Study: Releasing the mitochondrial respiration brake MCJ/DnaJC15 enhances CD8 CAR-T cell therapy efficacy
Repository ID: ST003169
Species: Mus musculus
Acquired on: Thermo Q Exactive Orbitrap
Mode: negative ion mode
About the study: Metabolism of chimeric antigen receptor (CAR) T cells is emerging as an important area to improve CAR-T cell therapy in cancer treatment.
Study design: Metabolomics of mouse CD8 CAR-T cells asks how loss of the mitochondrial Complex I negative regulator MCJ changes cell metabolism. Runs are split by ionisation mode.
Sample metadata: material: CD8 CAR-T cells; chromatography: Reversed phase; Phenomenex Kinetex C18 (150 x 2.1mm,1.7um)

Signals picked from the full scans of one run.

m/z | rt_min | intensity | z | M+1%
779.506 | 2.72 | 6.4e4 | - | -
164.035 | 2.72 | 6.3e4 | - | -
281.139 | 2.72 | 6.3e4 | - | -
119.933 | 2.72 | 5.8e4 | - | -
109.041 | 2.72 | 5.1e4 | - | -
78.919 | 2.72 | 4.3e5 | - | -
340.203 | 2.72 | 2.2e5 | - | -
185.028 | 2.72 | 1.2e5 | - | -
277.145 | 2.72 | 8.9e4 | - | -
306.135 | 2.72 | 8.9e4 | - | -
299.150 | 2.72 | 8.3e4 | - | -
522.391 | 2.72 | 5.9e4 | - | -
163.040 | 2.72 | 5.5e4 | - | -
332.174 | 2.72 | 5.2e4 | - | -
551.378 | 2.72 | 5.2e4 | - | -
213.077 | 2.72 | 5.1e4 | - | -
292.203 | 2.73 | 1.3e5 | - | -
207.105 | 2.73 | 1.1e5 | - | -
212.999 | 2.73 | 9.4e4 | - | -
285.244 | 2.73 | 9.4e4 | - | -
209.118 | 2.73 | 7.7e4 | - | -
279.164 | 2.73 | 7.3e4 | - | -
255.124 | 2.73 | 6.6e4 | - | -
341.196 | 2.73 | 8.0e4 | - | -
701.594 | 2.74 | 4.5e5 | 1 | 43
312.172 | 2.74 | 4.0e5 | - | -
303.233 | 2.74 | 2.4e5 | - | -
111.009 | 2.74 | 1.2e5 | - | -
369.268 | 2.74 | 9.1e4 | - | -
655.456 | 2.74 | 8.6e4 | - | -
334.252 | 2.74 | 7.5e4 | - | -
323.190 | 2.74 | 5.1e4 | - | -
309.205 | 2.74 | 1.9e5 | - | -
366.217 | 2.74 | 9.0e4 | - | -
678.552 | 2.74 | 8.0e4 | - | -
635.475 | 2.74 | 7.9e4 | - | -
295.189 | 2.74 | 6.2e4 | - | -
196.025 | 2.74 | 6.2e4 | - | -
240.081 | 2.74 | 5.4e4 | - | -
514.359 | 2.74 | 5.5e4 | - | -
146.966 | 2.75 | 6.1e4 | - | -
183.066 | 2.75 | 6.1e4 | - | -
808.511 | 2.75 | 6.0e4 | - | -
703.599 | 2.75 | 5.8e4 | - | -
213.113 | 2.75 | 5.2e4 | - | -
82.954 | 2.75 | 3.4e5 | - | -
119.947 | 2.75 | 9.7e4 | - | -
161.100 | 2.75 | 5.5e4 | - | -
373.297 | 2.76 | 5.9e4 | - | -
180.034 | 2.76 | 3.3e5 | - | -
293.180 | 2.76 | 2.7e5 | - | -
618.484 | 2.76 | 6.9e4 | - | -
222.121 | 2.76 | 6.1e4 | - | -
207.105 | 2.77 | 1.1e5 | - | -
784.513 | 2.77 | 7.5e4 | - | -
487.419 | 2.77 | 6.0e4 | - | -
276.054 | 2.77 | 5.6e4 | - | -
102.957 | 2.78 | 8.0e4 | - | -
213.113 | 2.78 | 7.4e4 | - | -
231.087 | 2.78 | 7.2e4 | - | -
488.270 | 2.78 | 6.2e4 | - | -
344.175 | 2.78 | 6.2e4 | - | -
697.357 | 2.78 | 1.0e5 | - | -
369.268 | 2.78 | 8.8e4 | - | -
390.295 | 2.78 | 6.7e4 | - | -
215.051 | 2.78 | 5.7e4 | - | -
327.164 | 2.78 | 5.5e4 | - | -
112.955 | 2.79 | 6.6e4 | - | -
728.613 | 2.79 | 6.2e4 | - | -
97.066 | 2.79 | 5.8e4 | - | -
486.274 | 2.80 | 1.2e5 | - | -
93.824 | 2.80 | 6.5e4 | - | -
446.241 | 2.80 | 5.7e4 | - | -
192.082 | 2.80 | 1.5e5 | - | -
365.250 | 2.80 | 1.1e5 | - | -
134.897 | 2.80 | 7.1e4 | - | -
812.544 | 2.80 | 6.0e4 | - | -
325.079 | 2.80 | 5.9e4 | - | -
73.030 | 2.80 | 5.1e4 | - | -
727.610 | 2.81 | 1.2e5 | - | -
335.221 | 2.81 | 9.3e4 | - | -
169.051 | 2.81 | 7.5e4 | - | -
233.155 | 2.81 | 5.2e4 | - | -
367.270 | 2.81 | 2.4e5 | - | -
95.976 | 2.81 | 6.9e4 | - | -
698.513 | 2.81 | 6.2e4 | - | -
761.516 | 2.81 | 5.3e4 | - | -
457.317 | 2.82 | 6.2e4 | - | -
421.226 | 2.82 | 5.8e4 | - | -
297.135 | 2.82 | 5.3e4 | - | -
194.906 | 2.82 | 5.1e4 | - | -
83.025 | 2.82 | 2.8e5 | - | -
79.030 | 2.82 | 7.0e4 | - | -
93.001 | 2.82 | 6.3e4 | - | -
199.134 | 2.83 | 7.3e4 | - | -
199.170 | 2.83 | 5.9e4 | - | -
321.210 | 2.83 | 5.7e4 | - | -
389.266 | 2.83 | 5.4e4 | - | -
241.574 | 2.83 | 5.3e4 | - | -
297.244 | 2.83 | 2.2e5 | - | -
